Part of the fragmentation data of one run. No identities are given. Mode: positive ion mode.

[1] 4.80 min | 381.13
364.034:16 363.093:100 362.224:3 353.232:2 351.338:3 349.067:2 346.117:3 345.105:12 337.145:14 336.175:3 335.097:14 331.232:2 327.014:3 321.089:6 319.171:11 317.124:3 306.140:3 305.238:2 299.221:3 293.252:3 291.962:2 291.139:4

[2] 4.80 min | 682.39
665.274:37 664.196:100 663.440:5 646.872:33 646.187:13 640.110:5 639.246:10 638.294:9 636.127:10 628.866:14 627.959:7 623.158:4 620.932:9 611.029:7 608.284:9 601.216:5 516.004:9 492.919:9 464.146:4 438.209:5 326.213:4 317.115:5

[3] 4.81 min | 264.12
246.993:15 246.109:100 236.154:10 234.142:5 232.258:3 228.088:11 221.968:5 221.098:4 220.063:18 219.230:5 218.094:16 206.187:4 205.173:3 204.091:10 202.179:8 200.103:4 192.174:3 190.974:5 189.977:8 178.014:3 176.111:4 162.071:3

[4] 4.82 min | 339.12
322.044:23 321.067:100 320.104:21 311.190:5 309.254:4 308.195:3 303.994:5 303.068:6 302.203:3 295.160:10 294.163:8 293.072:10 292.111:4 280.138:5 279.104:9 278.233:5 277.036:3 276.114:5 275.076:5 265.095:3 259.172:4 234.085:3

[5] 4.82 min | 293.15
276.124:13 275.121:100 274.189:7 265.110:5 262.992:8 261.180:2 257.007:5 249.184:9 248.165:7 247.065:10 246.198:2 245.010:3 237.117:2 234.200:4 233.156:6 232.266:3 230.994:5 229.153:4 219.032:3 207.086:2 164.184:2 162.071:2

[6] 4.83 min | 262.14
247.956:3 247.128:6 245.078:30 244.042:100 234.246:6 232.985:3 230.047:7 227.090:4 226.065:10 220.069:10 219.133:14 218.139:18 217.169:6 216.104:17 203.064:3 202.162:8 201.120:3 200.161:4 176.075:4 174.088:6 172.152:3 164.203:5

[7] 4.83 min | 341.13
331.825:2 324.143:23 323.045:100 322.148:19 313.238:3 309.181:3 306.171:2 305.027:10 299.122:2 298.152:4 297.066:12 296.172:8 294.993:12 294.204:3 282.003:2 281.136:5 280.277:3 279.138:8 277.094:3 263.087:3 252.036:3 242.145:2

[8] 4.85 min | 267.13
250.101:18 249.119:100 243.926:3 238.819:3 236.919:4 230.952:3 229.831:2 225.113:4 224.193:2 223.042:9 222.064:3 221.035:17 220.187:2 206.987:3 205.059:4 193.146:3 185.027:2 181.214:3 179.065:5 166.012:9 165.120:2 154.013:3

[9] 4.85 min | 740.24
730.506:10 723.115:32 722.136:100 721.363:9 716.782:7 708.219:8 705.211:30 704.187:24 696.161:44 687.336:11 678.289:32 669.197:7 575.939:33 550.103:7 549.182:14 508.936:7 454.975:7 404.261:6 379.149:6 357.766:6 356.166:9 305.269:10

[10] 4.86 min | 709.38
692.046:36 691.148:100 686.763:11 673.883:12 673.169:23 665.245:28 663.119:5 650.305:7 647.126:12 627.344:7 616.954:11 611.998:5 611.035:8 595.338:6 593.023:5 577.376:7 552.253:8 542.157:5 449.458:9 442.820:6 383.961:9 267.115:6

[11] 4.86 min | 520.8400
511.769:5 504.127:11 503.063:100 502.089:81 488.312:5 486.022:7 485.267:16 484.738:9 484.049:9 477.115:17 476.121:14 475.049:10 467.724:3 467.064:10 459.159:4 458.196:7 446.021:3 438.982:3 433.202:3 430.389:3 408.322:3 388.073:3

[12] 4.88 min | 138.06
120.981:55 119.938:61 110.949:45 109.958:100 109.084:3 108.014:8 105.971:6 102.061:6 98.045:1 95.904:43 94.959:19 92.886:2 91.895:13 81.916:16 79.003:5 68.915:12 66.947:2

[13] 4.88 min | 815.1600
797.290:100 796.627:42 782.996:13 779.098:29 778.577:14 770.269:26 762.150:33 757.258:23 753.221:30 734.419:28 716.171:25 690.086:17 683.202:31 667.677:23 609.220:18 577.230:19 497.001:13 455.391:13 434.281:14 393.153:26 392.253:15 308.051:16

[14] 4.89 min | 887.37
875.828:14 870.038:75 869.320:97 868.809:100 850.998:79 842.990:18 814.648:29 806.847:49 797.862:15 792.145:24 741.877:16 719.909:24 697.277:20 690.370:24 646.898:20 626.143:21 545.551:13 474.349:35 449.257:28 382.958:21 381.924:15 332.122:23

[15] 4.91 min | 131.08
118.920:2 113.920:100 112.959:78 102.988:7 101.928:1 100.900:26 89.908:97 88.880:2 87.900:5 87.012:14 86.021:14 84.884:65 69.946:2 56.910:1

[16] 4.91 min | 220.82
204.093:4 203.000:100 202.050:54 193.035:10 192.033:7 191.151:4 184.995:6 179.209:7 177.994:13 177.111:11 176.095:5 175.092:11 174.125:8 163.997:7 161.969:4 161.057:4 160.179:5 148.144:3 147.072:4 138.960:5 136.058:4 133.176:3

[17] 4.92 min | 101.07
83.944:36 82.958:100 74.035:22 72.990:12 71.997:7 58.041:7 55.016:3

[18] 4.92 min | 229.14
212.116:18 210.997:100 200.984:11 199.809:2 197.029:3 192.954:6 188.062:3 187.079:4 185.169:3 184.237:7 170.192:3 168.985:5 165.151:4 156.905:3 156.147:12 151.063:3 146.964:23 140.969:3 140.157:3 128.920:16 115.889:27 86.052:3

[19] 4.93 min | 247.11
230.010:5 229.022:100 228.092:3 219.101:4 218.064:2 217.169:1 216.012:1 205.165:2 204.150:2 203.148:5 201.910:3 201.073:7 190.967:1 187.892:1 187.028:2 186.066:2 171.166:1 152.128:1

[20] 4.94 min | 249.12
239.828:4 232.201:10 231.083:100 230.156:12 221.125:3 220.066:3 219.067:4 217.007:2 213.162:5 212.047:2 207.970:1 207.029:4 206.011:3 205.037:8 204.013:5 203.058:22 202.210:3 190.025:4 189.136:6 188.014:2 187.183:4 176.090:4

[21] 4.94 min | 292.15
275.054:31 274.083:100 273.088:3 264.128:2 257.096:3 256.152:5 248.049:10 247.079:6 246.036:9 234.137:3 233.147:2 232.134:5 230.997:2 230.088:5 228.136:3 220.192:3 219.008:2 217.005:2 203.987:2 203.211:2 188.127:2 178.046:2

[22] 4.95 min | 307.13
290.060:19 289.095:100 288.120:28 278.170:4 277.160:6 276.305:3 275.031:5 274.168:8 271.048:7 270.138:4 264.123:4 263.103:9 262.055:11 261.025:11 260.159:8 248.138:4 247.213:6 246.209:7 245.224:6 243.137:4 220.025:4 217.087:4

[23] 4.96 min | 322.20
305.062:36 304.078:100 294.146:10 290.113:4 286.972:9 286.129:9 279.096:3 278.048:13 276.877:5 276.153:14 262.928:4 262.134:6 260.978:4 260.216:5 258.122:3 246.973:3 236.145:2 208.020:27 192.115:46 135.985:4 122.911:9 121.968:10

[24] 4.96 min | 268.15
259.013:3 251.041:11 250.117:100 240.168:4 238.125:2 236.072:4 232.175:7 224.168:15 223.177:4 221.999:19 212.099:5 208.013:13 206.152:4 195.148:2 193.987:7 180.128:3 168.164:5 166.182:4 163.954:3 152.065:3 144.980:3 110.134:2

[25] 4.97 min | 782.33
765.270:16 764.695:12 763.977:100 754.011:27 751.021:11 749.449:10 746.545:17 738.356:21 737.153:9 729.005:15 726.259:9 720.433:21 702.270:24 640.893:9 625.114:8 585.371:9 569.307:15 481.385:12 432.162:8 417.283:16 395.356:12 339.836:20

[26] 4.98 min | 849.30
836.551:20 832.151:39 831.029:100 813.080:30 805.343:26 787.385:12 717.301:20 706.220:13 665.264:11 619.297:15 592.367:15 566.284:11 508.926:9 502.492:14 450.964:12 419.836:10 411.017:12 354.708:13 339.198:11 309.252:8 294.199:21 267.242:13

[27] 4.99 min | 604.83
596.752:6 588.066:10 587.142:81 586.171:100 575.391:8 574.615:10 572.132:6 569.888:14 569.130:20 568.113:21 561.206:13 560.243:22 559.099:11 557.711:7 550.881:10 543.097:17 542.251:10 541.166:10 524.923:5 514.971:11 457.542:6 360.351:6

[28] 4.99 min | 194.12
177.116:4 175.962:41 166.036:5 152.893:5 152.125:3 151.055:1 150.056:1 149.012:2 148.072:100 137.971:1 135.002:3 131.005:2 124.089:1 109.900:1 101.876:1

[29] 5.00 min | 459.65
450.396:7 442.865:25 441.998:94 441.019:100 430.968:4 430.118:5 425.060:20 424.069:35 423.093:29 416.341:11 415.207:19 414.123:13 413.065:12 407.090:5 405.864:6 401.880:4 400.202:4 398.204:11 396.968:9 396.116:5 380.457:6 312.248:4

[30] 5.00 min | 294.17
277.098:20 276.089:100 275.207:6 266.137:6 264.105:3 262.165:3 259.038:3 258.104:4 252.044:4 250.249:14 249.120:7 248.062:14 235.098:3 234.154:9 232.139:8 230.980:3 230.132:12 222.072:4 219.960:5 216.071:3 205.089:3 192.063:3

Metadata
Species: Spheciospongia vesparium
Acquired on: 7T LTQ FT Ultra, Thermo Fisher Scientific
Material: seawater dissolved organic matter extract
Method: reverse phase LC, positive ESI, FT-ICR
Treatment: inhalant reef water
Setting: near-shore hard bottom reef
Title: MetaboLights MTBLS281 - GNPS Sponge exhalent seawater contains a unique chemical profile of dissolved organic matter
